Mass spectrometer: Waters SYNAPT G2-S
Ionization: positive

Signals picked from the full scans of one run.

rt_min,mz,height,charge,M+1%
0.12,438.867,1.7e3,-,-
0.14,186.186,1.2e3,-,-
0.16,569.314,1.3e3,-,-
0.17,359.244,1.9e3,-,-
0.17,446.827,1.4e3,-,-
0.21,216.921,2.7e3,-,-
0.21,252.950,1.7e3,-,-
0.21,348.854,1.6e3,-,-
0.21,328.899,1.5e3,-,-
0.21,206.929,1.4e3,-,-
0.23,388.900,1.9e3,-,-
0.23,234.962,1.7e3,-,-
0.24,240.928,1.7e3,-,-
0.24,329.898,1.6e3,-,-
0.24,378.841,1.4e3,-,-
0.24,658.813,1.3e3,-,-
0.26,470.823,2.1e3,-,-
0.26,352.875,2.0e3,-,-
0.26,480.297,1.5e3,-,-
0.26,221.163,1.4e3,-,-
0.26,685.433,1.3e3,-,-
0.28,366.280,1.9e3,-,-
0.29,240.887,3.1e3,-,-
0.29,272.947,1.8e3,-,-
0.29,311.188,1.7e3,-,-
0.29,231.252,1.2e3,-,-
0.31,444.809,1.7e3,-,-
0.31,162.971,1.5e3,-,-
0.33,415.182,1.9e3,-,-
0.33,265.023,1.3e3,-,-
0.36,367.068,2.6e3,-,-
0.36,310.237,2.0e3,-,-
0.36,694.632,1.7e3,-,-
0.36,218.868,1.6e3,-,-
0.36,272.915,1.5e3,-,-
0.38,149.071,9.9e4,1,10
0.38,321.112,3.0e4,1,15
0.38,273.121,1.1e4,-,-
0.38,527.231,8.8e3,1,33
0.38,573.237,8.3e3,1,34
0.38,337.084,7.5e3,-,-
0.38,377.163,5.8e3,-,-
0.38,405.072,4.1e3,-,-
0.38,96.045,3.9e3,-,-
0.38,251.139,3.9e3,-,-
0.38,473.164,3.5e3,-,-
0.38,138.056,3.0e3,-,-
0.38,232.889,2.9e3,-,-
0.38,466.067,2.7e3,-,-
0.38,677.450,1.8e3,-,-
0.38,246.921,1.7e3,-,-
0.38,239.127,1.5e3,-,-
0.40,259.142,1.7e6,1,13
0.40,177.103,1.2e6,1,10
0.40,237.160,4.0e5,1,15
0.40,299.081,4.6e4,1,17
0.40,315.193,4.1e4,1,19
0.40,105.045,3.4e4,1,8
0.40,495.294,3.2e4,1,30
0.40,535.233,2.3e4,1,34
0.40,275.116,1.3e4,1,16
0.40,317.183,8.1e3,-,-
0.40,110.060,7.9e3,-,-
0.40,124.040,6.8e3,-,-
0.40,331.167,5.4e3,-,-
0.40,331.188,4.9e3,-,-
0.40,106.029,4.7e3,-,-
0.40,389.099,4.5e3,-,-
0.40,291.079,4.4e3,-,-
0.40,437.193,4.0e3,-,-
0.40,123.056,3.5e3,-,-
0.40,431.155,2.8e3,-,-
0.40,298.074,2.8e3,-,-
0.40,347.184,2.6e3,-,-
0.40,366.061,2.5e3,-,-
0.40,375.188,2.4e3,-,-
0.40,557.265,2.3e3,-,-
0.40,396.883,2.0e3,-,-
0.40,266.886,2.0e3,-,-
0.40,400.262,1.8e3,-,-
0.40,329.178,1.8e3,-,-
0.40,272.878,1.8e3,-,-
0.40,362.870,1.7e3,-,-
0.40,402.834,1.6e3,-,-
0.40,291.194,1.6e3,-,-
0.40,221.117,1.5e3,-,-
0.41,359.066,4.2e3,-,-
0.41,243.168,3.4e3,-,-
0.41,363.214,3.2e3,-,-
0.41,195.113,2.9e3,-,-
0.41,393.137,2.7e3,-,-
0.41,209.129,1.9e3,-,-
0.41,285.157,1.8e3,-,-
0.41,485.200,1.8e3,-,-
0.41,178.131,1.6e3,-,-
0.41,441.124,1.6e3,-,-
0.41,181.086,1.6e3,-,-
0.41,263.901,1.4e3,-,-
0.43,240.884,4.7e3,-,-
0.43,437.125,2.9e3,-,-
